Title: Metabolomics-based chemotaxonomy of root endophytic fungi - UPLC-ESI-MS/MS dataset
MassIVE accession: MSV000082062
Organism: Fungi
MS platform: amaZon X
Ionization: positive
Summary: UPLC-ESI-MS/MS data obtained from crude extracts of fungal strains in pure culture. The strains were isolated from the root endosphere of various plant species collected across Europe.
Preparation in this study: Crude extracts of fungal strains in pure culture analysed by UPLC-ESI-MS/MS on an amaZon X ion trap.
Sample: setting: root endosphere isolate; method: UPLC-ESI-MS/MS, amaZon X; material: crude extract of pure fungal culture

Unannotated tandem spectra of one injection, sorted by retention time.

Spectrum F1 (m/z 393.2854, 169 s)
109.1154[8%]
155.0414[16%]
209.1780[13%]
222.9312[11%]
242.8343[12%]
248.9795[8%]
250.2094[10%]
251.1791[22%]
267.1547[11%]
268.1138[100%]
269.2165[10%]
279.9595[9%]
301.3160[11%]
349.1482[10%]
360.0531[12%]
371.0429[17%]
371.4005[15%]
371.9926[8%]
376.3297[39%]
377.1589[12%]
378.1478[17%]
379.2102[16%]

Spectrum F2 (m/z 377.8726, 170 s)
121.1245[11%]
131.0573[12%]
142.1277[12%]
157.0969[26%]
159.0480[40%]
168.0219[15%]
171.1101[44%]
197.0848[23%]
211.1058[11%]
212.8047[15%]
223.0220[12%]
238.9279[13%]
251.1698[100%]
253.1225[17%]
277.1318[18%]
285.1158[13%]
292.2406[16%]
295.1458[16%]
309.3319[37%]
358.1792[22%]
359.0730[22%]
362.2877[19%]

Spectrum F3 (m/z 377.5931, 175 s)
159.1324[13%]
163.1309[14%]
171.1093[32%]
184.9904[12%]
194.9924[28%]
197.0991[25%]
197.9748[27%]
199.2416[21%]
200.1465[13%]
209.1162[20%]
211.1472[21%]
223.0892[12%]
251.1199[100%]
252.0912[60%]
253.0538[12%]
254.0531[13%]
292.1157[14%]
293.1781[12%]
329.6857[14%]
360.2094[22%]
361.1363[21%]
374.3661[15%]

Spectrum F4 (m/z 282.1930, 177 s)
121.1103[17%]
149.1169[14%]
153.0658[16%]
163.0812[11%]
180.0406[70%]
181.0823[20%]
196.0844[10%]
208.1120[18%]
217.1469[11%]
221.0846[10%]
227.0535[15%]
236.9909[14%]
239.0846[19%]
245.2351[27%]
247.1579[100%]
251.9283[12%]
252.1812[22%]
255.1171[14%]
263.1705[63%]
264.2093[13%]
264.9232[27%]
265.1625[31%]

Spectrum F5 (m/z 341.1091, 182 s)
127.1469[16%]
129.9597[17%]
161.1469[27%]
180.0197[23%]
205.9905[28%]
235.0217[24%]
242.9917[54%]
245.8970[49%]
248.1470[21%]
265.0990[28%]
279.0546[34%]
282.3368[16%]
285.7110[59%]
297.2714[15%]
304.1259[70%]
304.3512[56%]
305.0478[54%]
312.3031[38%]
321.0844[44%]
322.2353[100%]
323.2194[29%]
324.0586[51%]

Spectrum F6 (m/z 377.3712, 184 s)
134.9441[14%]
137.0841[10%]
157.0212[48%]
159.0552[18%]
197.0392[16%]
199.2039[11%]
227.2719[11%]
250.1466[13%]
251.1093[100%]
252.1704[23%]
253.3035[18%]
275.9030[23%]
279.9354[21%]
289.9907[10%]
303.8658[13%]
316.9904[12%]
333.2104[17%]
347.8681[13%]
348.0820[15%]
359.4199[12%]
361.1692[11%]
363.2093[15%]

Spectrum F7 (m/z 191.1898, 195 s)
107.1111[5%]
171.1156[27%]
173.0428[100%]

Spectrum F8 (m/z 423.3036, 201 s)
177.1156[86%]
248.2093[47%]
289.9807[78%]
298.0942[77%]
309.1781[77%]
310.0217[50%]
335.1992[93%]
360.4281[49%]
361.9912[82%]
364.7405[55%]
371.0455[67%]
380.9263[73%]
382.0595[76%]
383.7093[67%]
386.0605[100%]
387.3660[44%]
388.9907[63%]
394.6712[55%]
403.8349[86%]
406.1014[77%]
407.1998[68%]
418.8671[88%]

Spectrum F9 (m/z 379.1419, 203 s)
129.0662[33%]
159.1203[86%]
171.0789[73%]
172.9988[37%]
173.1509[27%]
185.2085[25%]
221.1617[29%]
251.2191[90%]
252.0576[100%]
252.2871[29%]
253.0188[55%]
264.1467[30%]
265.1155[26%]
279.1768[83%]
286.0219[34%]
296.1010[93%]
307.1882[35%]
309.2625[57%]
329.9594[29%]
334.0903[27%]
337.9641[51%]
361.2390[64%]

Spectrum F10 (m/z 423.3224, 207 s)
210.9906[92%]
218.2096[39%]
257.2092[61%]
264.9903[72%]
284.2402[58%]
291.0533[70%]
307.0219[66%]
313.0848[39%]
317.1348[66%]
319.8039[49%]
335.1782[60%]
336.2228[38%]
364.0221[39%]
364.9604[55%]
385.9734[100%]
401.7094[61%]
402.2740[64%]
403.2718[72%]
404.0279[57%]
404.3717[46%]
404.7733[84%]
405.1090[51%]

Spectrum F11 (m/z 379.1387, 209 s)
129.0926[37%]
143.0450[20%]
145.1097[24%]
149.0390[26%]
157.0477[100%]
159.0707[35%]
185.0968[41%]
196.9618[59%]
213.0013[20%]
251.0782[25%]
253.1437[69%]
254.1838[38%]
265.9908[33%]
271.3348[44%]
295.0262[22%]
310.3344[24%]
334.0509[61%]
335.0218[40%]
359.9047[21%]
360.9624[30%]
362.3495[43%]
369.9182[41%]

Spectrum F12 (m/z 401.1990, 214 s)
133.0523[100%]
144.9994[33%]
163.0682[21%]
171.0446[23%]
177.1061[23%]
189.0808[28%]
195.0945[52%]
198.8968[16%]
207.0892[50%]
207.8343[17%]
244.9333[23%]
251.0866[45%]
252.1990[18%]
275.1371[15%]
280.1468[17%]
297.1631[23%]
313.0075[24%]
339.2082[16%]
357.1498[74%]
382.8946[21%]
383.2910[21%]
384.0863[20%]

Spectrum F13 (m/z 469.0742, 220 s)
214.0649[29%]
232.0348[14%]
266.0733[8%]
283.0644[13%]
283.9571[9%]
316.0218[9%]
323.0909[35%]
324.1584[11%]
334.0623[11%]
335.0991[10%]
349.1997[10%]
359.3030[9%]
428.1193[13%]
434.0474[31%]
434.2138[8%]
441.1335[9%]
450.8101[9%]
451.1719[95%]
452.1737[100%]
453.0973[44%]
459.6688[22%]
467.2045[79%]

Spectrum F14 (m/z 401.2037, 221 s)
133.0782[100%]
144.9924[34%]
177.0075[24%]
189.0474[14%]
195.0724[27%]
200.0530[8%]
201.1469[7%]
207.0340[21%]
215.0976[23%]
239.1532[21%]
251.0529[51%]
273.9575[10%]
289.1067[8%]
295.1909[39%]
313.0833[21%]
313.9190[8%]
339.1583[11%]
357.2191[41%]
358.2353[10%]
373.8036[15%]
383.1593[26%]
384.2304[11%]

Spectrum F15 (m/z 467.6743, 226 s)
141.9903[24%]
238.1157[24%]
255.1780[24%]
287.1782[23%]
323.1760[36%]
334.0617[32%]
335.1822[23%]
336.1465[27%]
361.0675[64%]
369.0561[27%]
379.1956[24%]
405.0616[50%]
422.6781[40%]
423.1550[87%]
446.7701[33%]
447.2104[27%]
449.1347[100%]
451.0144[31%]
452.1092[77%]
454.8655[27%]
458.1473[25%]
466.1056[56%]

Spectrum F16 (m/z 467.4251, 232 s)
184.9594[24%]
261.0529[24%]
296.0888[17%]
303.0532[18%]
333.1426[30%]
334.0587[26%]
361.1608[30%]
379.1530[22%]
380.0374[21%]
390.9281[19%]
392.3970[17%]
405.1198[32%]
406.0342[19%]
410.0219[29%]
420.0649[32%]
423.1700[100%]
425.4218[17%]
445.3399[17%]
446.8707[19%]
447.9588[58%]
448.2553[34%]
449.1527[42%]

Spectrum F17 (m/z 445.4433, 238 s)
133.0983[100%]
134.1122[10%]
145.0841[37%]
175.0793[10%]
177.0723[68%]
189.0307[36%]
195.1503[10%]
207.0935[14%]
214.9870[24%]
215.1778[12%]
221.0862[13%]
239.0558[45%]
251.0367[52%]
295.0425[21%]
296.0479[10%]
313.0889[14%]
339.0961[50%]
357.1793[44%]
401.1906[45%]
402.2477[10%]
425.9779[14%]
427.1960[35%]

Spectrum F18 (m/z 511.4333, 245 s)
155.0219[8%]
186.1151[9%]
273.0840[8%]
300.9904[15%]
361.1467[16%]
367.2254[7%]
379.0869[12%]
385.0872[23%]
405.1523[12%]
422.0740[10%]
423.2111[30%]
425.0529[9%]
449.2066[53%]
464.2737[12%]
467.1943[100%]
468.1064[23%]
469.9282[11%]
475.0478[29%]
480.3351[9%]
492.0621[19%]
493.1733[11%]
494.1380[26%]

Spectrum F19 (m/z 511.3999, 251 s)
210.0876[33%]
233.9906[36%]
263.0843[25%]
272.9594[24%]
331.0842[34%]
335.1601[50%]
379.1430[63%]
392.7359[41%]
405.0895[26%]
421.1497[31%]
423.1284[23%]
443.3343[29%]
449.0935[77%]
467.2010[100%]
476.1046[39%]
481.1477[33%]
485.2096[36%]
487.7414[45%]
489.4389[29%]
492.2266[79%]
493.3488[25%]
494.0789[42%]

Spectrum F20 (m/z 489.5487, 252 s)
145.0774[60%]
177.0447[55%]
189.1278[37%]
207.0300[21%]
215.1311[50%]
221.0739[29%]
239.0792[37%]
259.1707[22%]
283.0938[73%]
295.1796[56%]
316.0407[23%]
339.1387[48%]
363.2863[23%]
383.1869[22%]
401.1654[74%]
402.0904[21%]
441.1723[35%]
445.2278[100%]
447.0205[20%]
471.1046[78%]
473.0746[56%]
481.3969[21%]

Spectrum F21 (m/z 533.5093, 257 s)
177.0376[62%]
178.0378[23%]
189.0735[47%]
207.0103[13%]
215.0775[45%]
220.9553[32%]
239.0647[35%]
259.0220[13%]
279.0535[18%]
295.1035[56%]
295.8039[18%]
327.0751[38%]
339.1195[28%]
357.2057[20%]
383.1505[18%]
401.1922[33%]
427.1555[15%]
445.2048[100%]
471.0830[20%]
489.1791[55%]
515.1934[59%]
517.0515[16%]

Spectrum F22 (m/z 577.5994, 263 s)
177.0643[49%]
189.0671[38%]
195.0532[46%]
215.1344[100%]
221.0079[42%]
232.9395[23%]
239.0736[40%]
251.1321[25%]
251.9694[32%]
259.0643[45%]
283.0248[25%]
309.1590[36%]
339.0823[35%]
382.9163[27%]
383.2491[42%]
471.2160[36%]
489.3631[70%]
533.2490[94%]
534.2336[32%]
535.1849[25%]
539.4280[24%]
559.2063[33%]

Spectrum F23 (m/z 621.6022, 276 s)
171.0562[27%]
177.0215[31%]
195.0694[27%]
214.9512[45%]
219.0365[46%]
221.1169[52%]
238.9721[59%]
283.1263[27%]
327.1909[69%]
339.1646[26%]
364.3347[28%]
383.1822[55%]
401.2092[27%]
415.1695[27%]
427.1874[88%]
461.7163[27%]
492.1772[47%]
533.2164[78%]
577.2845[100%]
602.1698[31%]
604.9570[27%]
605.2162[28%]

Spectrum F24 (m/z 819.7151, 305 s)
353.9280[22%]
405.9948[24%]
463.8665[16%]
496.9378[22%]
594.8978[25%]
608.8657[21%]
639.0418[16%]
640.5286[19%]
679.2586[22%]
687.3455[16%]
707.8967[20%]
755.8665[16%]
756.8405[41%]
775.2899[17%]
776.2313[19%]
782.0034[39%]
784.2638[25%]
794.5217[18%]
796.7405[18%]
800.0192[100%]
800.3528[15%]
801.0493[18%]

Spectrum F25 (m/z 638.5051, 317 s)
196.1248[2%]
233.0164[2%]
270.1349[2%]
345.0349[3%]
481.1663[2%]
482.0994[10%]
483.1937[3%]
486.1196[3%]
488.1770[4%]
489.0530[3%]
489.2342[3%]
501.1495[2%]
503.0760[2%]
516.1738[3%]
533.1954[4%]
595.5247[2%]
603.1549[2%]
619.1923[10%]
620.2556[9%]
621.2693[100%]
622.2379[22%]
623.2704[2%]

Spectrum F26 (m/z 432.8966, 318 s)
195.0371[11%]
209.0987[8%]
241.0111[8%]
255.0501[17%]
258.9380[11%]
259.1442[9%]
261.1614[11%]
305.0777[25%]
309.2113[10%]
327.1800[13%]
345.1733[12%]
355.1213[10%]
367.1522[11%]
379.0847[11%]
385.1792[21%]
397.2108[50%]
398.2583[12%]
403.1518[9%]
413.1899[41%]
414.1702[21%]
415.1958[100%]
416.2257[19%]

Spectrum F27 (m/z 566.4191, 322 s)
274.0396[10%]
275.0415[5%]
276.0406[5%]
292.0479[26%]
293.0859[8%]
310.0767[9%]
493.9104[4%]
494.2641[3%]
495.1902[4%]
511.2930[6%]
512.1903[31%]
513.1876[20%]
529.2178[8%]
530.1643[100%]
530.5959[6%]
531.1652[37%]
547.2147[7%]
548.2029[77%]
548.5872[6%]
548.7690[4%]
549.1389[11%]
549.4475[3%]

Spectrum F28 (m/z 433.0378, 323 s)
241.0630[10%]
255.1080[10%]
275.0797[10%]
305.1275[12%]
319.1525[10%]
329.0672[9%]
343.1292[9%]
344.9972[10%]
347.0996[8%]
367.2037[8%]
369.2079[9%]
371.2260[9%]
379.1856[11%]
387.0335[10%]
389.1892[8%]
397.2298[23%]
402.0651[8%]
413.1981[48%]
414.0309[17%]
414.2762[15%]
415.1551[100%]
416.2173[31%]

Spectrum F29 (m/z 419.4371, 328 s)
157.0882[7%]
175.0448[10%]
203.0809[8%]
227.1564[6%]
239.1009[8%]
257.1179[21%]
275.2078[6%]
281.1447[8%]
293.1130[10%]
305.0978[10%]
307.1010[6%]
311.1672[10%]
347.1640[58%]
348.2115[15%]
365.2610[14%]
366.2148[6%]
371.2474[6%]
383.2616[37%]
384.2062[12%]
389.2173[10%]
401.2123[100%]
402.2600[21%]

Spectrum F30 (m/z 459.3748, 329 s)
223.1780[9%]
241.0593[8%]
254.0531[9%]
267.0223[10%]
297.9284[10%]
333.2095[8%]
342.9597[12%]
353.3216[8%]
383.1476[15%]
395.0228[12%]
397.1245[12%]
410.8520[8%]
411.1931[100%]
412.1766[14%]
414.1813[13%]
423.9803[10%]
425.9734[12%]
441.1448[10%]
441.3599[15%]
442.2037[12%]
443.2609[9%]
446.4910[9%]

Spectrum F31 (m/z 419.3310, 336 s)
173.1444[6%]
257.1384[15%]
275.0934[14%]
305.0913[16%]
311.0378[6%]
329.0706[7%]
347.1627[37%]
348.1065[7%]
353.2068[11%]
356.1304[8%]
365.0421[6%]
365.2634[7%]
371.2102[12%]
374.2502[8%]
382.1749[7%]
383.2368[44%]
384.2271[11%]
389.2124[11%]
400.2400[33%]
401.2148[100%]
402.1079[13%]
410.0865[8%]

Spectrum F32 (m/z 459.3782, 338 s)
311.1082[23%]
316.9907[23%]
338.1784[22%]
370.0125[31%]
371.1149[19%]
383.2087[39%]
395.9877[26%]
397.1426[59%]
399.2617[24%]
401.1694[31%]
410.2049[56%]
411.2364[62%]
412.3219[32%]
413.2295[30%]
415.0928[31%]
424.1070[24%]
428.2387[28%]
436.2405[20%]
440.1515[100%]
441.2652[69%]
442.2138[89%]
443.1880[20%]

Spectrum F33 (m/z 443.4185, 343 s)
145.1254[14%]
159.1596[11%]
173.1161[11%]
193.1444[14%]
201.1078[31%]
204.9797[17%]
215.0168[11%]
219.1373[15%]
315.1696[11%]
385.1950[41%]
396.9906[18%]
407.2282[13%]
410.9372[13%]
412.1553[20%]
413.1017[12%]
414.1627[14%]
417.1940[48%]
424.1939[20%]
425.1995[100%]
426.2873[22%]
427.2020[31%]
433.2084[13%]

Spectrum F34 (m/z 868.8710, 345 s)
380.3185[14%]
381.3672[3%]
396.3124[2%]
398.3127[4%]
414.3857[3%]
431.2010[3%]
704.4533[3%]
705.4205[3%]
706.3834[4%]
720.3737[3%]
721.4509[2%]
722.4178[11%]
723.4377[6%]
724.4188[3%]
850.4742[100%]
850.7507[5%]
851.4600[42%]
852.4833[14%]
863.4285[4%]
866.4753[22%]

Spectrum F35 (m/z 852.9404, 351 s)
398.3694[25%]
399.3552[7%]
560.3715[3%]
706.4437[100%]
706.6656[17%]
707.3735[47%]
707.6124[2%]
708.4188[16%]

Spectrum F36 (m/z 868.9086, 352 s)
380.3177[8%]
398.3402[57%]
399.3555[21%]
400.3939[3%]
560.3578[8%]
561.3329[3%]
706.4314[100%]
707.3722[29%]
708.4139[8%]
722.4257[92%]
723.4159[40%]
724.4326[13%]
850.4226[3%]
866.5409[3%]

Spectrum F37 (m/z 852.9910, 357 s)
380.3520[4%]
398.3280[22%]
399.3558[3%]
560.3392[3%]
706.4118[100%]
707.4189[45%]
708.3927[12%]

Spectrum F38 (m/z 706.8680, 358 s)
261.1561[2%]
339.2092[2%]
380.2787[6%]
381.3847[2%]
398.3207[48%]
399.1850[6%]
399.3893[8%]
400.3139[5%]
560.3500[100%]
561.3383[37%]
562.3263[12%]

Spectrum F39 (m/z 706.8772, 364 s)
380.3462[4%]
381.3706[2%]
398.3400[40%]
399.3084[12%]
560.3601[100%]
561.3128[35%]
562.3645[7%]

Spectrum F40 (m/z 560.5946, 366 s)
253.1223[5%]
366.2693[5%]
367.2386[8%]
380.3097[15%]
384.3174[5%]
385.2213[7%]
398.3301[100%]
399.3510[27%]
424.0838[4%]
441.1382[6%]
477.2687[10%]
482.1926[4%]
509.1788[6%]
514.1519[4%]
517.3694[4%]
523.3201[6%]
529.0009[9%]
530.0729[4%]
541.2137[11%]
542.1858[10%]
543.2944[6%]
544.2271[7%]

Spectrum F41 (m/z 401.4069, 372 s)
225.1323[4%]
227.1573[5%]
229.1176[4%]
239.1431[5%]
241.1348[5%]
243.1761[6%]
251.1645[4%]
255.1306[6%]
257.1712[5%]
269.1293[4%]
285.1397[5%]
323.2043[4%]
337.2047[5%]
347.1676[8%]
353.2188[7%]
355.2272[5%]
365.2046[25%]
371.2214[15%]
381.2404[14%]
382.2280[6%]
383.2216[100%]
384.1664[11%]

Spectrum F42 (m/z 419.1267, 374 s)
223.1379[5%]
237.1587[5%]
239.1752[8%]
245.1081[6%]
255.1765[7%]
257.1733[9%]
259.1404[5%]
267.1671[5%]
285.1885[5%]
287.1662[5%]
295.1675[5%]
305.2074[7%]
331.1959[6%]
347.2062[6%]
365.2283[17%]
371.2086[9%]
383.2206[66%]
384.2025[9%]
389.2273[5%]
399.1760[9%]
401.2254[100%]
402.2123[14%]

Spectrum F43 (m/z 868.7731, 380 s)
380.3126[5%]
381.3324[5%]
396.3185[9%]
414.4128[8%]
431.1054[8%]
459.2521[22%]
460.2105[23%]
704.4287[5%]
706.3475[7%]
708.4428[6%]
720.3241[5%]
722.4689[24%]
723.3471[5%]
775.2407[6%]
808.4002[8%]
836.4385[92%]
837.4479[30%]
838.4390[8%]
850.5370[100%]
851.5101[54%]
852.4032[14%]
866.5261[46%]

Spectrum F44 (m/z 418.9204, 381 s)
223.1260[7%]
225.1369[6%]
239.1765[8%]
241.1573[6%]
243.1368[9%]
249.1667[7%]
253.1526[7%]
255.1173[6%]
267.1578[6%]
287.1330[11%]
353.2258[8%]
355.2119[7%]
363.1695[8%]
365.2016[19%]
371.2672[12%]
381.2177[13%]
383.2310[64%]
384.1995[10%]
399.1987[42%]
400.2006[13%]
401.1987[100%]
402.2069[15%]

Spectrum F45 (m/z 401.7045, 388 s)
209.0673[10%]
211.1028[9%]
225.1438[10%]
235.1118[13%]
239.1274[19%]
241.0509[8%]
253.0935[12%]
257.1339[11%]
265.1951[9%]
287.0501[9%]
307.1619[9%]
335.2288[14%]
347.1825[11%]
353.2139[11%]
354.1915[9%]
365.2423[32%]
366.2133[14%]
367.2382[17%]
371.2251[23%]
383.2108[100%]
384.2076[27%]
385.2337[19%]

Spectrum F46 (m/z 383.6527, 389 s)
209.0852[15%]
223.1269[17%]
227.0352[17%]
239.1269[29%]
241.0847[33%]
249.1390[19%]
253.0530[20%]
257.1448[39%]
259.1504[16%]
265.1566[18%]
269.0760[17%]
277.1835[14%]
291.0721[13%]
305.1738[16%]
325.1828[15%]
335.1677[18%]
337.1658[22%]
347.1729[15%]
353.2431[15%]
365.1826[100%]
366.1886[55%]
367.2218[37%]

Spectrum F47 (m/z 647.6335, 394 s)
472.2547[9%]
500.2835[5%]
501.2762[4%]
507.3343[3%]
516.3519[3%]
534.2605[6%]
557.2998[24%]
558.2767[12%]
575.2963[10%]
585.2451[21%]
586.2429[6%]
601.2700[13%]
602.2836[6%]
603.2388[100%]
604.2764[31%]
605.3165[7%]
611.3317[10%]
619.3054[17%]
620.3098[4%]
629.3099[85%]
630.3101[34%]
631.2922[7%]

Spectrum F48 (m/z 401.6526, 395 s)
209.1107[7%]
223.0716[6%]
239.1464[17%]
253.0917[8%]
257.1233[10%]
265.1329[7%]
269.1293[16%]
275.1025[7%]
281.1785[6%]
287.0937[7%]
309.1049[6%]
317.1621[10%]
347.2258[16%]
353.1700[12%]
354.2655[7%]
365.2327[27%]
366.2124[7%]
371.1749[16%]
382.2961[9%]
383.1898[100%]
384.1909[28%]
385.2524[11%]

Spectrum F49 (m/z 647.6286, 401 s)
500.2983[9%]
506.2841[4%]
528.3420[2%]
557.3157[28%]
558.2910[9%]
559.3162[3%]
575.2902[7%]
576.3768[3%]
585.2733[15%]
586.2830[5%]
601.2769[13%]
602.3075[4%]
603.2721[100%]
604.2549[25%]
605.2858[4%]
611.2909[9%]
612.2578[3%]
619.2966[16%]
620.3288[5%]
629.3035[74%]
630.2560[22%]
631.2589[6%]

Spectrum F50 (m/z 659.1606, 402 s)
308.9826[27%]
309.9340[3%]
326.9175[3%]
340.9611[100%]
341.9615[11%]
592.2098[3%]

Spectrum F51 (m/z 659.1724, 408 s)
308.9610[31%]
340.9839[100%]
342.0279[14%]
514.3094[4%]
520.2909[5%]
571.2823[13%]
589.3214[10%]
592.2861[4%]
597.3746[3%]
598.2803[4%]
599.3083[13%]
615.3557[14%]
617.2938[55%]
622.2468[5%]
623.2252[3%]
625.2677[6%]
633.2991[8%]
639.1722[5%]
640.2991[6%]
641.2790[6%]
642.2559[3%]
643.3138[45%]

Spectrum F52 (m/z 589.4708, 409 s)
181.1143[12%]
209.0746[25%]
210.0744[3%]
268.1487[11%]
293.2705[3%]
294.1426[10%]
322.1574[100%]
322.7657[4%]
323.1443[20%]
341.0039[2%]
381.1870[29%]
382.2479[3%]
393.1952[78%]
394.1927[11%]
405.1293[3%]
476.1994[7%]
477.2359[2%]
506.2698[4%]
571.2900[10%]

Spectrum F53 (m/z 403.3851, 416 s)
223.1347[13%]
235.1334[9%]
239.1441[8%]
241.1679[25%]
253.1182[14%]
255.1704[7%]
259.1240[8%]
271.1597[7%]
275.1357[7%]
291.1785[11%]
309.1663[6%]
327.2107[12%]
331.2301[9%]
337.2327[10%]
345.2608[8%]
349.2388[29%]
355.2079[15%]
367.2179[55%]
368.2275[16%]
373.2171[8%]
385.2101[100%]
386.2305[27%]

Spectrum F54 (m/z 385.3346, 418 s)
183.1572[7%]
209.0922[6%]
223.1276[26%]
235.1125[13%]
237.1778[8%]
239.1061[10%]
241.1740[36%]
242.1991[7%]
253.1567[19%]
255.1424[8%]
257.1115[6%]
259.1340[14%]
261.1361[7%]
275.1755[6%]
291.1885[7%]
293.1816[7%]
331.2243[13%]
337.2758[17%]
349.2368[41%]
350.1932[8%]
367.2364[100%]
368.2147[26%]

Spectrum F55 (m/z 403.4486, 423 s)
187.1218[5%]
201.1048[7%]
223.1259[10%]
241.1394[22%]
253.1377[8%]
257.1736[8%]
271.1009[11%]
289.1377[6%]
293.1728[7%]
307.1773[6%]
327.1753[12%]
331.1828[6%]
337.2191[8%]
345.2381[9%]
349.2108[23%]
350.1676[8%]
355.2500[17%]
367.2551[77%]
368.2171[13%]
373.2569[7%]
385.1975[100%]
386.2402[24%]

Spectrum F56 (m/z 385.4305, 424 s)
223.1297[15%]
225.1885[9%]
239.0944[7%]
241.1516[18%]
245.1135[5%]
253.1255[22%]
257.1095[13%]
259.1414[12%]
260.1769[5%]
261.1453[8%]
271.1115[6%]
275.1300[5%]
325.1634[8%]
331.2361[11%]
337.2233[8%]
339.1951[5%]
349.2709[34%]
350.1688[9%]
355.3065[5%]
366.2924[6%]
367.2185[100%]
368.2236[21%]

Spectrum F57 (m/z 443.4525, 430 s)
223.1042[20%]
237.2230[14%]
241.1275[13%]
271.2093[12%]
286.0999[21%]
301.0623[13%]
332.1145[13%]
339.1732[16%]
365.2719[13%]
385.1449[14%]
394.1518[16%]
395.2269[100%]
396.2174[38%]
399.1947[25%]
407.1221[16%]
408.1508[37%]
412.2441[14%]
424.2116[19%]
425.2084[85%]
425.3541[17%]
426.2663[95%]
427.3345[20%]

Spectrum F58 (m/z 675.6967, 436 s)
415.2956[3%]
500.2985[3%]
528.3314[8%]
534.3325[4%]
544.2112[3%]
569.2743[3%]
585.3112[23%]
586.2799[9%]
603.2886[4%]
613.2770[19%]
614.3054[5%]
629.3481[11%]
630.3908[6%]
631.3136[100%]
632.3135[30%]
633.2304[7%]
639.2910[12%]
640.2551[3%]
647.3701[14%]
657.3270[82%]
658.3068[31%]
659.3243[8%]

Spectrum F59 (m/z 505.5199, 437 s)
246.1426[4%]
247.1059[3%]
273.1163[3%]
274.1382[3%]
292.1401[3%]
334.0237[4%]
351.1677[7%]
357.0998[3%]
358.2698[12%]
359.1830[45%]
360.2257[12%]
363.1478[6%]
377.2181[73%]
378.3091[13%]
444.2416[3%]
460.2670[100%]
461.2521[22%]
462.2370[6%]
487.2388[3%]
488.1929[74%]
489.1738[15%]
489.3387[3%]

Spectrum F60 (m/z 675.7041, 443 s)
415.3392[4%]
500.2728[4%]
528.3306[4%]
534.3582[4%]
562.2803[3%]
585.3259[25%]
586.2927[8%]
603.3444[6%]
613.3177[17%]
614.3420[5%]
629.3345[12%]
630.3145[7%]
631.3140[100%]
632.3664[37%]
633.2758[6%]
639.3499[9%]
647.3259[19%]
648.3408[6%]
656.2949[6%]
657.2940[69%]
658.3201[24%]
659.3422[9%]

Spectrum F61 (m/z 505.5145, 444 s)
151.0154[6%]
291.2313[6%]
351.0768[6%]
358.3232[10%]
359.2374[44%]
360.1966[5%]
377.2385[71%]
378.2430[14%]
379.2271[6%]
401.2225[6%]
446.0338[6%]
447.2609[14%]
459.2527[7%]
460.2784[84%]
461.2665[29%]
462.2302[10%]
486.1937[12%]
487.1024[8%]
488.2366[65%]
488.8311[5%]
489.2034[100%]
490.2414[11%]

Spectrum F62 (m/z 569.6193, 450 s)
353.1788[14%]
354.1417[3%]
509.2859[100%]
510.2212[27%]
511.2693[5%]

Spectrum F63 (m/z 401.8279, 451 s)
189.0488[8%]
201.1800[8%]
203.1360[9%]
219.1505[13%]
223.1373[13%]
241.0217[9%]
251.2043[14%]
259.0426[12%]
295.1190[8%]
309.1926[11%]
327.1759[8%]
331.2841[9%]
339.1559[9%]
347.1616[11%]
355.2363[13%]
365.1632[29%]
367.2570[30%]
371.1732[10%]
373.0657[9%]
383.1917[100%]
384.1937[23%]
385.2295[64%]
